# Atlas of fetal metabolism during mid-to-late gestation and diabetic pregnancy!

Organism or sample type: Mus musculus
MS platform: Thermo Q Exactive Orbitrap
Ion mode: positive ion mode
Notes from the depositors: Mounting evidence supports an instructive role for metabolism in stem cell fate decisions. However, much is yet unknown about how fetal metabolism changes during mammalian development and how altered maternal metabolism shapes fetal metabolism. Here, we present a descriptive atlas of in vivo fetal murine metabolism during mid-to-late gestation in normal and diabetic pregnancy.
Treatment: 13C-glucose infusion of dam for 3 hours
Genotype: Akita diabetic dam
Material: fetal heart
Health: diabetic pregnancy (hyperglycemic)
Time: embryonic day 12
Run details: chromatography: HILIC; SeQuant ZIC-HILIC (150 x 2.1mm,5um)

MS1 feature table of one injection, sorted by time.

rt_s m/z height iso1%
1134 160.8797 2.8e4 -
1134 490.8209 2.5e4 -
1134 528.7766 2.4e4 -
1134 160.9556 2.0e4 -
1134 466.7764 2.0e4 -
1134 124.9434 1.8e4 -
1134 144.9088 1.8e4 -
1134 812.6699 1.8e4 -
1134 592.7747 1.8e4 -
1134 368.8181 1.5e4 -
1134 912.6264 1.5e4 -
1134 324.8284 1.4e4 -
1134 246.8810 1.4e4 -
1134 340.8029 1.3e4 -
1134 160.8919 1.3e4 -
1134 896.6528 1.3e4 -
1134 488.7587 1.2e4 -
1134 650.7136 1.2e4 -
1134 504.7327 1.1e4 -
1134 814.6689 1.1e4 -
1134 670.7225 8.8e3 -
1134 659.7313 8.7e3 -
1134 648.7061 8.1e3 -
1134 779.6644 7.7e3 -
1134 617.7410 7.2e3 -
1137 322.8566 1.6e5 -
1137 344.8385 1.4e5 -
1137 360.8123 1.3e5 -
1137 218.8651 1.1e5 -
1137 444.7943 7.1e4 -
1137 140.9171 6.7e4 -
1137 262.8547 6.4e4 -
1137 300.8103 6.4e4 -
1137 382.7942 6.2e4 -
1137 284.8365 6.1e4 -
1137 606.7503 5.9e4 -
1137 79.9901 5.3e4 -
1137 422.8125 5.1e4 -
1137 338.8046 4.8e4 -
1137 628.7325 4.6e4 20
1137 362.8102 3.8e4 -
1137 324.8544 3.2e4 -
1137 506.7947 3.2e4 -
1137 544.7505 2.7e4 -
1137 164.8971 2.5e4 -
1137 89.0688 2.4e4 -
1137 222.9010 2.2e4 -
1137 446.7921 2.2e4 -
1137 608.7483 2.2e4 -
1137 404.7762 2.2e4 -
1137 176.8667 2.1e4 -
1137 462.7663 2.0e4 -
1137 240.8855 1.9e4 -
1137 706.7053 1.9e4 -
1137 482.7508 1.8e4 -
1137 176.9006 1.8e4 -
1137 384.7920 1.8e4 -
1137 750.6703 1.8e4 -
1137 94.9399 1.6e4 -
1137 690.7314 1.5e4 -
1137 828.6445 1.5e4 -
1137 524.7666 1.4e4 -
1137 566.7322 1.4e4 -
1137 730.6878 1.4e4 -
1137 424.8102 1.4e4 -
1137 290.0035 1.3e4 -
1137 94.9547 1.3e4 -
1137 94.9324 1.2e4 -
1137 582.7059 1.2e4 -
1137 98.9260 1.2e4 -
1137 430.8183 1.1e4 -
1137 546.7486 1.1e4 -
1137 709.7096 1.1e4 -
1137 667.7187 1.1e4 -
1137 220.8633 1.1e4 -
1137 508.7927 1.1e4 -
1137 351.0980 1.0e4 -
1137 594.7268 9.7e3 -
1137 679.7085 9.0e3 -
1137 595.7265 8.7e3 -
1137 866.5983 8.7e3 -
1137 636.7182 8.3e3 -
1137 726.6818 8.1e3 -
1137 930.5967 7.7e3 -
1137 768.6404 7.6e3 -
1141 276.8305 1.9e5 -
1141 232.8409 1.1e5 -
1141 338.8305 1.0e5 -
1141 238.8747 7.7e4 -
1141 288.0056 7.6e4 -
1141 243.9797 7.0e4 -
1141 277.0938 6.0e4 15
1141 198.9222 5.3e4 -
1141 278.8286 5.2e4 -
1141 460.7683 5.2e4 -
1141 180.8709 4.3e4 -
1141 232.0395 4.1e4 -
1141 644.7060 3.7e4 -
1141 340.8284 3.5e4 -
1141 398.7685 3.4e4 -
1141 522.7685 3.4e4 -
1141 438.7863 3.3e4 -
1141 234.8391 2.8e4 -
1141 354.7783 2.6e4 -
1141 421.1716 2.3e4 -
1141 316.7841 2.3e4 -
1141 928.6002 1.5e4 -
1141 143.9263 1.4e4 -
1141 240.8727 1.4e4 -
1141 666.6876 1.3e4 -
1141 766.6428 1.2e4 -
1141 400.7664 1.2e4 -
1141 683.6921 1.2e4 -
1141 273.0724 9.7e3 -
1141 687.6960 9.6e3 -
1141 675.7053 9.4e3 -
1141 245.9781 9.3e3 -
1141 850.6255 8.5e3 -
1141 720.6996 7.5e3 -
1141 166.1433 7.4e3 -
1141 778.6639 6.9e3 -
1144 622.7243 4.5e4 -
1144 744.6616 2.5e4 30
1144 646.7046 1.6e4 -
1144 176.8485 1.6e4 -
1144 944.5753 1.1e4 -
1144 806.6619 1.1e4 -
1144 682.6613 1.1e4 -
1144 625.7277 1.0e4 -
1144 830.6432 9.2e3 -
1144 351.1300 8.5e3 -
1144 737.6736 7.5e3 -
1144 200.9204 6.4e3 -
1148 176.8831 1.6e4 -
1148 662.6782 1.3e4 -
1148 250.0636 8.2e3 -
1148 250.0932 7.0e3 -
1148 112.9312 7.0e3 -
1148 250.0607 6.9e3 -
1148 598.6798 6.2e3 -
1148 786.6522 5.9e3 -
1151 844.6179 1.3e4 -
1151 846.6171 8.7e3 -
1151 626.7246 7.4e3 -
1151 862.5907 6.4e3 -
1155 552.7366 8.2e3 -
1155 633.7151 7.5e3 -
1155 946.5698 5.5e3 -
1155 141.1269 4.7e3 -
1158 420.7503 1.4e4 -
1158 645.7059 8.8e3 -
1158 602.7140 7.6e3 -
1158 498.7242 7.2e3 -
1158 653.6919 7.0e3 -
1158 250.0392 5.6e3 -
1158 691.6788 5.1e3 -
1162 660.6798 2.8e4 -
1162 624.7227 2.1e4 -
1162 782.6164 8.9e3 -
1162 822.6353 8.8e3 -
1162 860.5914 7.3e3 -
1162 702.6702 5.6e3 -
1162 156.9803 5.6e3 -
1165 760.6354 1.5e4 -
1165 642.6986 7.3e3 -
1165 784.6140 6.2e3 -
1165 603.7143 5.9e3 -
1165 111.0805 5.4e3 -
1165 641.7013 5.3e3 -
1168 562.7223 8.9e3 -
1168 724.6793 7.8e3 -
1168 118.1003 5.5e3 -
1168 197.1530 5.4e3 -
1168 776.6080 5.1e3 -
1172 378.7841 2.5e4 -
1172 560.7241 1.9e4 -
1172 414.7428 1.4e4 -
1172 722.6787 1.3e4 -
1172 798.5918 7.4e3 -
1172 678.6523 6.3e3 -
1172 236.1117 5.0e3 -
1175 376.7862 7.4e4 -
1175 314.7861 5.8e4 -
1175 476.7423 3.6e4 -
1175 638.6976 3.2e4 -
1175 212.0627 3.1e4 -
1175 538.7423 2.3e4 -
1175 640.6965 1.4e4 -
1175 478.7404 1.4e4 -
1175 676.6531 1.3e4 -
1175 440.7843 1.2e4 -
1175 576.6975 1.1e4 -
1175 738.6519 1.1e4 -
1175 418.7544 1.1e4 -
1175 762.6338 1.0e4 -
1175 540.7403 1.0e4 -
1175 370.7523 8.6e3 -
1175 436.7237 8.3e3 -
1175 234.8643 8.2e3 -
1175 740.6527 5.6e3 -
